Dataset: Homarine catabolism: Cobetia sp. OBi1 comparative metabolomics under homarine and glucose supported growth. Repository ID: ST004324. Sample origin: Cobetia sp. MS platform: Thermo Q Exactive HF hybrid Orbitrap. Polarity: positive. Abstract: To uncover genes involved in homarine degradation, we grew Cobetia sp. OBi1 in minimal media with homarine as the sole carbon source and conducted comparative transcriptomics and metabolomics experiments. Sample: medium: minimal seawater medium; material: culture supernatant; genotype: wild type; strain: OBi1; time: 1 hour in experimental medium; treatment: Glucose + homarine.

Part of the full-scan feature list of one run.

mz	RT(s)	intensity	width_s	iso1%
163.050	530	2.6e4	24	-
193.134	530	1.9e4	5	-
205.061	531	5.7e4	16	-
211.011	531	3.3e4	105	-
223.039	531	1.9e4	7	-
60.058	532	1.2e5	12	-
106.053	532	4.5e4	54	-
242.045	532	3.9e4	15	-
247.050	532	3.6e4	13	-
150.103	532	2.6e4	51	-
192.058	532	2.5e4	11	-
74.024	533	5.2e4	11	-
213.036	533	2.8e4	10	-
256.105	533	2.0e4	18	-
152.057	533	1.9e4	9	-
128.057	533	1.9e4	23	-
78.046	534	4.1e4	16	-
170.072	534	2.9e4	13	-
138.103	534	2.1e4	47	-
124.039	535	1.4e5	30	-
166.054	535	6.3e4	13	-
235.042	535	2.6e4	16	-
429.153	535	2.5e4	10	-
235.081	535	2.4e4	40	-
144.102	535	2.0e4	5	-
119.090	535	1.9e4	21	-
407.171	536	1.5e5	13	20
102.055	536	6.3e4	15	-
148.112	536	2.5e4	40	-
227.396	536	2.4e4	15	-
375.157	536	2.2e4	7	-
101.108	536	1.9e4	6	-
84.045	537	7.8e4	7	-
207.028	537	3.6e4	10	-
124.044	537	2.1e4	25	-
155.082	537	1.9e4	12	-
134.081	538	7.2e4	14	-
167.045	538	5.1e4	13	-
152.034	538	4.0e4	16	-
114.067	538	2.5e4	16	-
117.103	538	2.1e4	43	-
536.166	538	1.9e4	19	-
143.045	539	2.6e4	18	-
150.113	539	2.0e4	8	-
72.045	540	2.6e4	29	-
135.077	540	2.4e4	29	-
219.145	540	1.9e4	9	-
373.096	541	1.6e5	14	-
115.087	541	1.1e5	18	-
130.050	541	9.6e4	14	-
165.991	541	7.9e4	99	-
170.045	541	5.6e4	15	-
142.086	541	2.9e4	141	-
388.212	541	2.2e4	9	-
201.092	541	2.2e4	13	-
164.141	541	2.1e4	8	-
230.917	541	1.9e4	12	-
396.917	541	1.9e4	16	-
117.960	541	1.8e4	9	-
60.058	542	1.3e5	9	-
431.149	542	4.3e4	16	-
75.097	542	3.6e4	17	-
124.112	542	3.5e4	16	-
158.081	542	2.4e4	20	-
460.270	542	2.1e4	8	-
167.093	542	1.8e4	8	-
361.214	542	1.9e5	16	16
76.104	542	1.4e5	16	-
418.153	542	7.4e4	15	-
289.176	542	2.3e4	52	-
354.170	542	2.2e4	11	-
360.207	543	5.4e4	14	-
215.045	543	3.1e4	13	-
140.144	543	2.2e4	5	-
143.981	543	2.1e4	15	-
229.073	543	2.0e4	27	-
417.147	543	2.0e4	9	-
181.011	543	1.9e4	6	-
120.096	544	5.1e4	15	-
372.089	544	4.4e4	16	-
129.041	544	2.7e4	12	-
340.268	544	2.6e4	15	-
162.089	544	2.6e4	14	-
183.074	545	6.8e4	13	-
189.114	545	2.4e4	19	-
137.108	545	2.1e4	14	-
152.057	545	1.9e4	9	-
117.114	546	3.6e4	20	-
336.053	546	3.5e4	106	-
121.029	546	2.4e4	131	-
142.080	546	2.3e4	48	-
157.097	546	2.2e4	18	-
212.212	546	1.9e4	18	-
399.191	547	3.7e4	14	-
65.027	547	2.7e4	18	-
141.066	547	2.3e4	13	-
231.134	547	2.0e4	13	-
163.072	547	1.9e4	21	-
182.045	548	9.4e4	11	-
173.092	548	8.4e4	16	-
231.044	548	3.4e4	14	-
302.103	548	2.3e4	19	-
407.050	548	1.9e4	7	-
340.348	548	1.9e4	14	-
164.971	549	1.0e5	97	-
223.035	549	3.2e4	9	-
230.045	549	2.9e4	13	-
152.082	550	2.8e4	26	-
179.990	550	1.8e4	10	-
196.061	551	1.1e5	11	-
193.134	551	1.9e4	6	-
299.155	551	1.8e4	9	-
275.992	552	9.2e4	16	-
158.986	552	5.9e4	100	-
244.118	552	4.3e4	132	-
143.068	552	4.1e4	8	-
184.061	552	4.0e4	15	-
310.045	552	2.9e4	52	-
291.966	552	2.5e4	14	-
231.077	553	2.8e4	53	-
314.147	553	2.3e4	47	-
187.127	553	2.0e4	6	-
102.128	554	1.3e5	24	-
211.048	554	4.7e4	26	-
243.134	554	4.6e4	14	-
167.987	554	3.2e4	70	-
175.072	554	2.3e4	19	-
129.077	554	2.2e4	18	-
122.547	554	1.9e4	5	-
258.040	555	3.2e4	15	-
157.097	555	2.2e4	6	-
245.186	556	6.7e4	17	-
125.973	556	2.0e4	22	-
154.050	557	2.1e5	12	-
108.045	557	2.7e4	16	-
198.124	557	2.5e4	81	-
152.071	557	2.5e4	24	-
140.144	557	2.2e4	9	-
87.064	557	2.0e4	17	-
60.058	558	1.3e5	7	-
136.040	558	5.8e4	10	-
345.887	558	2.5e4	16	-
257.153	558	2.5e4	19	-
140.127	558	2.4e4	26	-
680.481	558	2.1e4	59	-
145.085	559	4.7e4	7	-
196.995	559	3.0e4	60	-
132.077	559	2.7e4	77	-
136.062	559	2.6e4	29	-
411.989	559	2.1e4	5	-
160.097	559	2.0e4	5	-
218.139	560	1.3e5	15	-
232.061	560	5.5e4	16	-
216.066	560	4.7e4	17	-
131.045	560	2.6e4	11	-
151.087	560	2.5e4	21	-
205.061	560	2.5e4	9	-
352.260	560	2.2e4	20	-
277.083	560	2.0e4	28	-
233.056	560	1.9e4	5	-
71.050	560	1.9e4	8	-
117.960	560	1.8e4	20	-
176.092	561	4.2e4	86	-
234.040	561	2.1e4	5	-
181.123	561	2.0e4	6	-
230.958	561	1.9e4	6	-
151.098	561	1.8e4	13	-
396.395	562	6.5e4	76	-
115.051	562	4.7e4	16	-
106.053	562	4.4e4	6	-
170.027	562	3.3e4	83	-
391.961	562	3.1e4	14	-
230.917	562	2.7e4	9	-
244.264	562	2.4e4	55	-
318.080	562	2.3e4	9	-
137.071	562	2.1e4	14	-
111.040	563	3.1e4	30	-
416.216	563	2.6e4	19	-
159.157	563	2.1e4	6	-
141.984	564	1.1e5	113	-
208.935	564	7.7e4	61	-
135.077	564	3.1e4	17	-
210.930	564	3.1e4	56	-
227.391	564	2.9e4	37	-
140.986	564	2.7e4	27	-
343.174	564	2.6e4	22	-
123.117	564	2.1e4	8	-
92.071	564	2.1e4	12	-
152.057	564	2.1e4	8	-
209.013	565	2.0e5	128	-
156.991	565	1.4e5	118	-
94.046	565	8.5e4	38	-
143.527	565	4.9e4	14	-
142.639	565	4.6e4	18	-
166.966	565	4.6e4	25	-
106.052	565	4.0e4	9	-
371.030	565	3.0e4	26	-
294.207	565	2.1e4	6	-
339.182	565	2.1e4	13	-
126.055	565	2.0e4	20	-
126.078	565	3.0e4	10	-
127.062	565	2.7e4	9	-
77.039	565	2.5e4	147	-
474.894	565	2.2e4	11	-
71.061	566	2.0e5	84	-
180.982	566	1.3e5	98	-
185.056	566	5.4e4	11	-
369.135	566	3.6e4	53	-
183.018	566	3.6e4	78	-
98.084	566	3.4e4	10	-
536.166	566	2.5e4	27	-
72.045	566	2.2e4	209	-
371.327	566	1.9e4	19	-
60.058	567	1.4e5	12	-
214.984	567	1.2e5	114	-
169.002	567	8.2e4	117	-
167.155	567	5.7e4	178	-
144.139	567	5.0e4	111	-
183.194	567	4.4e4	5	-
196.013	567	4.0e4	82	-
224.100	567	3.8e4	152	-
202.964	567	3.6e4	44	-
122.547	567	3.5e4	8	-
357.099	567	3.2e4	46	-
400.888	567	2.7e4	25	-
168.077	567	2.7e4	12	-
213.094	567	2.5e4	24	-
260.150	567	2.2e4	9	-
158.154	568	1.8e5	41	-
201.135	568	1.2e5	14	-
101.071	568	1.2e5	353	-
186.953	568	8.6e4	111	-
140.035	568	6.9e4	12	-
68.050	568	6.2e4	8	-
188.948	568	5.6e4	28	-
226.180	568	4.5e4	22	-
170.998	568	4.2e4	58	-
63.064	568	3.4e4	98	-
227.393	568	3.3e4	15	-
155.045	568	3.1e4	12	-
160.097	568	3.0e4	14	-
222.950	568	2.9e4	62	-
140.037	568	2.5e4	15	-
140.107	568	2.4e4	25	-
249.961	568	1.9e4	9	-
200.969	569	8.3e4	104	-
84.045	569	3.2e4	16	-
215.089	569	3.0e4	7	-
233.056	569	2.9e4	16	-
148.112	569	2.5e4	10	-
124.044	569	2.4e4	21	-
136.062	569	1.9e4	20	-
182.191	570	2.0e5	69	-
451.116	570	1.1e5	14	-
181.997	570	4.1e4	86	-
210.029	570	3.9e4	78	-
142.956	570	3.1e4	10	-
143.208	570	2.7e4	5	-
256.105	570	2.1e4	28	-
115.965	571	4.4e4	66	-
65.027	571	2.6e4	65	-
98.061	572	5.6e4	13	-
151.062	572	2.9e4	13	-
120.056	572	2.4e4	32	-
171.077	572	2.4e4	16	-
152.057	572	2.2e4	14	-
224.909	572	2.1e4	41	-
356.067	572	2.0e4	13	-
203.103	573	1.2e5	16	-
219.134	573	1.0e5	14	-
181.015	573	9.7e4	93	-
242.045	573	6.8e4	11	-
91.042	573	3.7e4	112	-
196.995	573	3.4e4	10	-
124.076	573	3.4e4	28	-
345.887	573	2.5e4	7	-
146.093	573	2.4e4	53	-
159.077	573	2.1e4	8	-
100.040	573	2.0e4	48	-
198.017	573	1.9e4	21	-
314.147	573	1.9e4	13	-
105.074	574	1.6e5	179	-
60.058	574	1.5e5	4	-
185.092	574	4.5e4	15	-
104.037	574	3.6e4	20	-
210.076	574	3.3e4	9	-
140.986	574	3.1e4	31	-
310.045	574	2.7e4	57	-
151.097	574	2.3e4	14	-
87.064	574	2.3e4	12	-
112.096	574	2.1e4	13	-
277.083	575	3.6e4	26	-
136.087	575	2.9e4	64	-
164.137	575	2.2e4	8	-
147.040	575	5.5e4	11	-
160.108	575	3.9e4	14	-
227.388	575	3.0e4	17	-
123.081	575	2.8e4	75	-
285.168	575	2.7e4	20	-
154.087	575	2.2e4	61	-
179.990	575	2.1e4	15	-
407.050	575	2.0e4	7	-
352.909	575	1.9e4	7	-
60.058	576	1.5e5	6	-
114.111	576	2.4e4	77	-
270.149	577	4.0e4	47	-
249.103	577	3.0e4	64	-
436.342	577	2.2e4	6	-
213.160	577	2.1e4	29	-
401.125	577	2.0e4	5	-
158.081	577	2.0e4	19	-
208.021	578	5.8e4	27	-
184.064	578	4.6e4	16	-
245.021	578	3.4e4	9	-
197.017	578	2.4e4	31	-
99.092	578	1.9e4	13	-
343.173	578	1.9e4	11	-
355.935	578	1.8e4	39	-
223.039	579	8.0e4	11	-
240.065	579	5.2e4	10	-
107.071	579	3.1e4	65	-
148.087	579	3.0e4	60	-
167.987	579	2.9e4	12	-
126.103	579	2.5e4	40	-
273.254	579	2.3e4	64	-
97.065	579	2.2e4	9	-
680.480	579	1.9e4	9	-
336.053	579	1.8e4	5	-
414.120	580	6.3e4	20	-
162.113	580	5.7e4	16	-
164.092	580	3.9e4	11	-
128.071	580	2.3e4	8	-
166.050	580	2.3e4	71	-
225.073	581	2.9e4	7	-
318.301	581	2.4e4	7	-
128.107	581	2.2e4	43	-
147.075	581	2.0e4	37	-
156.102	581	1.9e4	18	-
244.061	582	5.6e4	18	-
167.107	582	2.4e4	28	-
128.057	583	1.8e5	10	-
174.011	583	6.7e4	15	-
189.124	583	6.4e4	13	-
171.074	583	6.1e4	14	-
256.264	583	4.4e4	162	-
172.097	583	3.5e4	21	-
129.041	583	3.4e4	17	-
182.082	583	2.2e4	8	-
211.170	583	1.9e4	28	-
164.071	583	1.8e4	13	-
215.089	584	2.8e4	18	-
340.268	584	2.5e4	38	-
205.061	585	5.5e4	12	-
75.094	585	2.3e4	10	-
107.084	585	1.8e4	25	-
234.070	586	3.5e4	12	-
332.186	586	1.8e4	8	-
152.029	586	9.2e4	13	-
238.108	586	4.1e4	16	-
248.030	586	3.6e4	14	-
229.118	586	3.3e4	16	-
270.013	586	2.3e4	13	-
170.118	586	2.1e4	166	-
189.087	586	2.1e4	11	-
75.101	587	1.6e5	200	-
338.057	587	2.4e4	95	-
273.127	587	2.3e4	8	-
126.055	587	1.9e4	13	-
475.298	587	1.8e4	10	-
60.058	588	1.5e5	8	-
187.144	588	1.1e5	37	-
160.134	589	2.6e4	15	-
256.105	589	2.4e4	22	-
196.061	589	2.1e4	14	-
92.071	590	2.9e4	31	-
343.155	590	2.8e4	89	-
339.182	590	2.0e4	13	-
318.301	590	1.9e4	12	-
60.058	591	1.4e5	18	-
142.080	591	2.1e4	10	-
206.103	591	2.1e4	12	-
407.050	591	1.8e4	13	-
212.056	592	2.2e4	9	-
159.149	592	1.9e4	49	-
227.212	593	2.1e4	120	-
335.978	595	2.1e4	7	-
232.061	595	1.9e4	8	-
278.066	596	3.1e4	108	-
231.077	596	2.2e4	26	-
188.140	599	2.9e4	21	-
94.046	599	9.8e4	66	-
99.092	599	1.8e4	20	-
159.077	600	2.0e4	22	-
96.056	601	9.1e4	16	-
107.061	601	5.2e4	13	-
126.078	601	2.9e4	53	-
97.051	601	2.9e4	12	-
120.081	601	2.6e4	9	-
84.081	601	2.5e4	59	-
134.072	601	2.3e4	21	-
